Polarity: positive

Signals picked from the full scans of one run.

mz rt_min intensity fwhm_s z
648.644 16.87 4.5e1 11 -
574.547 16.87 3.1e1 7 -
522.519 16.87 2.2e1 4 -
541.570 16.87 1.6e1 6 -
625.670 16.87 1.4e1 3 -
226.964 16.87 1.4e1 5 -
636.646 16.88 3.9e1 8 -
630.598 16.88 3.0e1 3 -
629.574 16.88 2.3e1 6 -
712.683 16.88 1.4e1 2 -
550.540 16.89 3.8e1 8 -
393.313 16.89 2.7e1 7 -
613.562 16.89 2.2e1 5 -
657.611 16.89 1.8e1 7 -
634.639 16.90 4.3e1 9 -
552.554 16.90 3.7e1 8 -
617.580 16.90 3.0e1 4 -
567.576 16.90 2.9e1 6 -
565.562 16.90 2.3e1 6 -
520.496 16.90 2.1e1 5 -
124.087 16.90 1.2e1 5 -
735.737 16.90 8.1e0 6 -
646.626 16.90 4.6e1 4 -
672.651 16.90 2.9e1 12 -
679.700 16.90 1.6e1 4 -
339.348 16.90 9.1e0 3 -
554.575 16.91 3.3e1 4 -
694.696 16.91 3.0e1 3 -
593.584 16.91 2.7e1 6 -
663.667 16.91 2.4e1 9 -
671.617 16.91 1.9e1 5 -
531.491 16.91 1.5e1 3 -
564.551 16.92 3.9e1 9 -
217.113 16.92 2.5e1 2 -
546.506 16.92 1.9e1 6 -
171.158 16.92 1.5e1 6 -
603.571 16.93 2.8e1 6 -
619.608 16.93 2.7e1 6 -
570.481 16.93 1.8e1 5 -
544.499 16.93 1.2e1 9 -
170.104 16.93 1.0e1 4 -
149.938 16.93 9.8e0 4 -
580.581 16.94 4.5e1 4 -
577.561 16.94 3.6e1 4 -
591.586 16.94 2.8e1 6 -
526.551 16.94 2.6e1 5 -
553.563 16.94 2.3e1 5 -
506.470 16.94 1.6e1 9 -
712.674 16.94 1.3e1 4 -
724.711 16.94 1.2e1 4 -
555.467 16.94 8.1e0 4 -
567.568 16.95 3.4e1 3 -
146.986 16.95 2.8e1 9 -
504.463 16.95 1.1e1 4 -
105.961 16.95 1.0e1 4 -
236.175 16.95 7.1e0 5 -
587.561 16.95 2.0e1 5 -
547.521 16.95 1.9e1 7 -
596.617 16.96 4.1e1 4 -
624.650 16.96 3.7e1 11 -
588.554 16.96 3.4e1 7 -
562.540 16.96 3.0e1 6 -
593.587 16.96 3.0e1 4 -
589.553 16.96 2.9e1 5 -
534.523 16.96 2.1e1 4 -
677.681 16.98 3.4e1 5 -
605.584 16.98 3.2e1 5 -
621.619 16.98 2.8e1 4 -
698.679 16.98 2.3e1 5 -
483.441 16.98 7.1e0 4 -
251.195 16.99 4.4e1 4 -
182.198 16.99 3.6e1 10 -
392.308 16.99 2.6e1 5 -
697.664 16.99 2.5e1 3 -
600.553 16.99 1.9e1 3 -
226.956 16.99 1.2e1 4 -
360.333 17.00 2.7e1 3 -
528.446 17.00 9.1e0 6 -
570.470 17.01 2.2e1 4 -
754.760 17.01 1.0e1 3 -
722.738 17.01 1.2e1 4 -
663.687 17.02 2.2e1 3 -
670.649 17.02 2.0e1 3 -
701.706 17.02 1.3e1 4 -
491.441 17.02 1.2e1 3 -
438.416 17.02 6.4e0 4 -
649.663 17.03 3.3e1 6 -
149.938 17.03 1.0e1 11 -
642.597 17.04 2.1e1 4 -
477.418 17.04 1.1e1 5 -
574.535 17.05 3.7e1 4 -
561.512 17.05 2.8e1 6 -
688.683 17.05 2.4e1 6 -
494.474 17.05 1.9e1 4 -
624.641 17.06 4.5e1 5 -
605.595 17.06 3.9e1 4 -
522.517 17.06 3.1e1 3 -
615.578 17.06 2.2e1 3 -
158.968 17.06 1.3e1 7 -
554.567 17.06 4.0e1 7 -
602.581 17.06 3.9e1 6 -
633.621 17.06 3.6e1 13 -
600.569 17.06 3.2e1 5 -
668.611 17.06 1.9e1 8 -
147.937 17.06 1.5e1 3 -
542.585 17.06 1.4e1 6 -
170.101 17.07 1.6e1 6 -
301.148 17.07 8.1e0 4 -
635.638 17.08 3.8e1 8 -
589.558 17.08 3.3e1 6 -
651.669 17.08 3.0e1 4 -
523.502 17.08 2.5e1 9 -
556.595 17.08 1.9e1 9 -
514.527 17.08 1.3e1 5 -
146.986 17.09 3.7e1 7 -
736.552 17.09 2.2e1 4 -
669.611 17.09 1.9e1 4 -
129.993 17.09 1.9e1 3 -
158.972 17.09 1.8e1 4 -
393.312 17.09 1.6e1 7 -
738.720 17.09 1.6e1 4 -
304.987 17.09 8.5e0 3 -
536.523 17.10 4.0e1 16 -
688.666 17.10 3.7e1 9 -
548.535 17.10 3.4e1 12 -
510.510 17.10 3.0e1 3 -
665.670 17.10 2.7e1 7 -
684.666 17.10 2.7e1 6 -
406.334 17.10 2.5e1 3 -
705.723 17.10 1.8e1 5 -
442.315 17.10 1.4e1 4 -
450.395 17.10 1.2e1 3 -
664.482 17.11 3.8e1 7 -
628.585 17.11 3.4e1 7 -
637.652 17.11 3.3e1 7 -
747.539 17.11 3.0e1 3 -
584.599 17.11 2.9e1 5 -
586.536 17.11 2.9e1 5 -
561.526 17.11 2.6e1 8 -
532.491 17.11 2.4e1 9 -
641.593 17.11 2.3e1 3 -
559.497 17.11 2.0e1 7 -
623.634 17.12 3.9e1 19 -
591.578 17.12 3.6e1 6 -
659.624 17.12 3.5e1 3 -
575.540 17.12 3.0e1 7 -
487.368 17.12 2.4e1 11 -
569.603 17.12 1.9e1 5 -
756.740 17.12 1.1e1 5 -
630.603 17.12 4.6e1 6 -
602.571 17.12 4.5e1 5 -
595.607 17.12 4.4e1 5 -
593.591 17.12 4.3e1 3 -
588.558 17.12 3.7e1 7 -
562.549 17.13 4.2e1 4 -
708.720 17.13 2.2e1 7 -
713.668 17.13 1.5e1 5 -
522.515 17.14 3.4e1 8 -
647.626 17.14 3.0e1 5 -
547.502 17.14 2.4e1 6 -
543.577 17.14 9.7e0 5 -
725.680 17.14 9.4e0 5 -
616.583 17.15 4.4e1 13 -
644.610 17.15 4.2e1 5 -
684.213 17.15 3.1e1 7 -
551.537 17.15 2.9e1 3 -
102.093 17.15 2.3e1 8 -
514.545 17.15 1.7e1 5 -
479.440 17.15 9.1e0 4 -
520.489 17.16 2.7e1 4 -
508.491 17.16 2.6e1 6 -
537.523 17.16 2.5e1 2 -
557.593 17.16 1.1e1 4 -
603.566 17.17 3.8e1 6 -
526.527 17.17 3.0e1 4 -
519.475 17.17 1.7e1 7 -
704.707 17.17 3.4e1 4 -
419.327 17.17 3.2e1 10 -
685.222 17.17 1.6e1 5 -
453.423 17.17 8.1e0 4 -
716.721 17.18 2.6e1 6 -
521.489 17.18 2.2e1 5 -
529.451 17.18 1.4e1 4 -
413.275 17.19 3.5e1 5 -
419.336 17.19 3.2e1 6 -
686.668 17.19 3.1e1 7 -
498.517 17.19 2.6e1 6 -
523.512 17.19 2.2e1 8 -
421.357 17.19 1.5e1 4 -
470.482 17.19 7.2e0 7 -
660.649 17.20 4.6e1 13 -
226.957 17.20 2.9e1 6 -
158.972 17.20 2.5e1 4 -
558.508 17.20 1.7e1 3 -
507.455 17.20 1.7e1 3 -
229.153 17.20 1.7e1 7 -
768.714 17.20 1.0e1 6 -
617.580 17.21 3.4e1 5 -
702.709 17.21 3.1e1 5 -
559.494 17.21 2.3e1 6 -
509.488 17.21 2.0e1 8 -
510.507 17.22 3.7e1 11 -
633.621 17.22 3.4e1 4 -
506.469 17.22 2.1e1 5 -
683.636 17.22 2.0e1 4 -
495.474 17.22 1.3e1 3 -
638.663 17.23 4.5e1 4 -
550.545 17.23 4.3e1 6 -
690.675 17.23 3.5e1 5 -
443.342 17.23 3.1e1 6 -
642.587 17.23 2.8e1 3 -
534.510 17.23 2.8e1 3 -
675.665 17.23 2.7e1 8 -
598.523 17.23 2.6e1 3 -
129.992 17.23 2.5e1 7 -
671.636 17.23 2.2e1 13 -
112.117 17.23 8.6e0 3 -
602.578 17.23 4.2e1 8 -
355.297 17.23 3.1e1 9 -
533.497 17.23 2.6e1 5 -
657.620 17.23 2.6e1 6 -
732.745 17.23 2.4e1 5 -
468.448 17.23 1.2e1 5 -
766.724 17.23 8.8e0 4 -
339.358 17.24 3.7e1 2 -
631.602 17.24 3.5e1 5 -
569.588 17.24 2.0e1 9 -
693.687 17.24 2.0e1 4 -
521.499 17.24 1.7e1 5 -
136.033 17.24 1.2e1 7 -
540.560 17.25 4.3e1 6 -
665.667 17.25 3.5e1 4 -
601.554 17.25 3.1e1 11 -
103.962 17.25 2.4e1 24 -
633.608 17.26 4.1e1 5 -
684.656 17.26 3.6e1 6 -
663.660 17.26 3.1e1 8 -
413.282 17.26 2.4e1 3 -
509.494 17.26 2.1e1 5 -
762.804 17.26 1.1e1 6 -
664.682 17.27 4.4e1 4 -
577.557 17.27 4.2e1 8 -
548.531 17.27 3.7e1 5 -
647.623 17.27 3.5e1 4 -
487.367 17.27 3.0e1 4 -
158.968 17.27 1.9e1 4 -
627.554 17.27 1.6e1 6 -
617.590 17.28 4.5e1 16 -
570.482 17.28 3.4e1 8 -
591.566 17.28 3.2e1 5 -
496.487 17.28 2.8e1 5 -
649.662 17.28 3.6e1 5 -
546.512 17.28 3.3e1 9 -
522.510 17.28 3.2e1 4 -
575.530 17.28 2.9e1 3 -
494.481 17.28 2.4e1 7 -
528.556 17.28 1.6e1 4 -
548.517 17.29 4.4e1 6 -
523.512 17.29 2.9e1 5 -
512.522 17.29 2.8e1 2 -
561.526 17.29 2.5e1 6 -
782.769 17.29 1.0e1 6 -
182.195 17.30 3.9e1 4 -
551.542 17.30 3.9e1 10 -
443.342 17.30 3.8e1 6 -
718.703 17.30 3.2e1 4 -
129.997 17.30 2.4e1 5 -
492.456 17.30 2.2e1 6 -
518.484 17.30 1.9e1 5 -
399.322 17.31 4.3e1 8 -
146.989 17.31 4.2e1 9 -
265.976 17.31 2.7e1 8 -
556.581 17.31 2.5e1 5 -
682.643 17.31 2.4e1 4 -
621.441 17.31 1.7e1 4 -
725.693 17.31 1.6e1 5 -
124.093 17.31 1.3e1 10 -
643.610 17.32 2.8e1 6 -
413.282 17.32 2.7e1 4 -
734.730 17.32 2.4e1 4 -
466.432 17.32 2.0e1 5 -
533.492 17.32 1.8e1 6 -
465.437 17.32 1.2e1 5 -
628.594 17.33 3.5e1 8 -
519.487 17.33 1.4e1 3 -
421.350 17.33 1.1e1 3 -
538.549 17.34 4.5e1 4 -
674.657 17.34 4.3e1 4 -
526.543 17.34 3.7e1 3 1
631.591 17.34 3.6e1 7 -
524.525 17.34 3.4e1 4 -
537.524 17.34 3.1e1 7 -
704.711 17.34 3.0e1 4 -
750.779 17.34 8.9e0 4 -
630.600 17.34 4.4e1 9 -
579.565 17.34 3.9e1 5 -
560.529 17.34 2.9e1 18 -
653.700 17.34 1.6e1 2 -
672.642 17.35 4.1e1 3 -
688.674 17.35 3.8e1 9 -
597.629 17.35 3.0e1 5 -
535.500 17.35 2.2e1 7 -
500.520 17.35 1.3e1 4 -
573.523 17.36 3.1e1 11 -
584.616 17.36 2.3e1 9 -
719.695 17.36 1.9e1 5 -
304.992 17.36 1.2e1 4 -
567.564 17.37 4.5e1 5 -
554.565 17.37 4.4e1 4 -
673.642 17.37 2.8e1 11 -
531.472 17.37 2.4e1 4 -
103.961 17.37 1.8e1 6 -
553.564 17.38 3.7e1 5 -
649.640 17.38 3.7e1 4 -
563.554 17.38 3.2e1 6 -
526.430 17.38 2.0e1 5 -
528.557 17.38 1.7e1 3 -
497.494 17.38 1.5e1 4 -
393.304 17.38 1.2e1 4 -
625.667 17.38 1.1e1 5 -
617.591 17.39 3.6e1 3 -
551.545 17.39 3.1e1 6 -
611.649 17.39 2.4e1 3 -
598.647 17.39 2.4e1 8 -
663.497 17.39 1.9e1 3 -
642.595 17.39 3.3e1 4 -
522.515 17.39 2.7e1 4 -
508.492 17.39 2.6e1 8 -
520.485 17.39 2.5e1 4 -
644.609 17.40 4.4e1 9 -
690.688 17.40 4.2e1 5 -
603.572 17.40 4.1e1 16 -
643.600 17.40 3.1e1 11 -
215.137 17.40 2.0e1 5 -
365.908 17.40 8.7e0 4 -
111.025 17.40 8.1e0 4 -
673.664 17.41 2.9e1 4 -
572.516 17.41 2.9e1 3 -
537.521 17.41 2.7e1 5 -
738.703 17.41 1.6e1 7 -
785.743 17.41 1.2e1 7 -
484.489 17.41 1.2e1 3 -
105.960 17.41 9.1e0 4 -
647.637 17.42 3.7e1 19 -
709.662 17.42 1.7e1 3 -
470.489 17.42 1.1e1 4 -
595.597 17.43 4.4e1 3 -
588.563 17.43 4.3e1 3 -
658.616 17.43 3.6e1 4 -
600.554 17.43 2.8e1 3 -
589.547 17.43 2.8e1 4 -
443.346 17.43 2.1e1 5 -
655.619 17.43 1.9e1 2 -
518.465 17.43 1.5e1 3 -
506.487 17.44 2.2e1 4 -
671.609 17.44 2.0e1 3 -
536.519 17.45 4.5e1 14 -
182.197 17.45 4.1e1 3 -
265.974 17.45 3.1e1 7 -
559.511 17.45 2.0e1 5 -
217.109 17.45 1.9e1 7 -
635.641 17.45 4.2e1 6 -
526.543 17.45 4.2e1 4 -
718.736 17.45 2.6e1 3 -
675.667 17.46 3.8e1 5 -
642.610 17.46 3.4e1 3 -
629.587 17.46 3.1e1 8 -
752.731 17.46 1.5e1 6 -
479.448 17.46 1.0e1 8 -
616.594 17.47 4.4e1 4 -
666.688 17.47 3.8e1 5 -
217.114 17.47 2.8e1 4 -
625.660 17.47 2.2e1 5 -
507.470 17.47 2.2e1 7 -
326.891 17.47 1.4e1 4 -
563.538 17.48 3.7e1 10 -
716.710 17.48 3.7e1 6 -
548.536 17.48 3.4e1 8 -
570.589 17.48 2.4e1 3 -
792.735 17.48 9.1e0 3 -
146.990 17.49 3.9e1 7 -
619.602 17.49 3.7e1 4 -
645.619 17.49 3.0e1 3 -
651.673 17.49 2.9e1 4 -
657.613 17.49 2.5e1 5 -
512.528 17.49 2.4e1 7 -
173.082 17.49 7.1e0 6 -
630.606 17.50 4.5e1 9 -
103.962 17.50 2.4e1 2 -
744.740 17.50 1.8e1 5 -
625.541 17.50 1.4e1 4 -
715.644 17.50 1.2e1 3 -
567.573 17.50 3.1e1 5 -
720.734 17.50 2.7e1 4 -
712.686 17.50 1.8e1 5 -
519.487 17.50 1.8e1 6 -
602.575 17.51 4.6e1 11 -
644.619 17.51 4.2e1 7 -
514.552 17.51 1.5e1 5 -
304.981 17.51 1.4e1 3 -
